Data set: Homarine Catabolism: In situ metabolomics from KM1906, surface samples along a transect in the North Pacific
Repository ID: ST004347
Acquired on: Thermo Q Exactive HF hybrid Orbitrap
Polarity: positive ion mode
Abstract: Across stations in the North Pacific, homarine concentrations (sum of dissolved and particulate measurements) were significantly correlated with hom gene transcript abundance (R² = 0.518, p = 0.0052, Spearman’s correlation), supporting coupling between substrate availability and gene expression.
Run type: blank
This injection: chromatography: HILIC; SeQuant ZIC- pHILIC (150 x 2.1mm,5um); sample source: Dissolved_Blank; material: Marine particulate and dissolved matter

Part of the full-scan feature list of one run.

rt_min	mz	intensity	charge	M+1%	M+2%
7.39	116.034	1.5e5	-	-	-
7.39	98.024	1.4e5	-	-	-
7.40	182.015	1.5e6	-	-	-
7.40	242.125	1.0e5	-	-	-
7.42	84.064	1.8e5	-	-	-
7.43	118.420	1.1e5	-	-	-
7.45	87.094	1.2e5	-	-	-
7.46	133.099	3.1e5	-	-	-
7.46	277.199	1.7e5	-	-	-
7.46	292.014	1.1e5	-	-	-
7.48	97.084	2.2e5	-	-	-
7.51	75.100	2.0e5	-	-	-
7.53	213.098	3.2e5	-	-	-
7.53	123.097	3.1e5	-	-	-
7.53	117.754	2.4e5	-	-	-
7.53	172.116	1.2e5	-	-	-
7.54	118.086	1.7e8	1	6	-
7.54	124.100	1.2e7	-	-	-
7.54	119.083	6.5e5	1	9	-
7.54	176.139	5.0e5	-	-	-
7.54	130.050	1.4e5	-	-	-
7.56	190.050	2.9e5	-	-	-
7.56	100.076	2.8e5	-	-	-
7.56	112.062	2.2e5	-	-	-
7.59	171.113	9.4e5	-	-	-
7.59	167.154	1.5e5	-	-	-
7.59	141.113	1.3e5	-	-	-
7.62	96.081	3.1e5	-	-	-
7.62	199.084	2.5e5	-	-	-
7.62	116.107	2.1e5	-	-	-
7.66	146.081	1.3e5	-	-	-
7.71	124.087	5.8e5	-	-	-
7.71	139.143	2.0e5	-	-	-
7.71	135.055	1.0e5	-	-	-
7.72	119.069	1.6e5	-	-	-
7.72	128.071	1.1e5	-	-	-
7.75	140.034	6.0e5	1	9	-
7.78	112.040	1.3e5	-	-	-
7.86	139.143	1.9e5	-	-	-
7.86	208.116	1.5e5	-	-	-
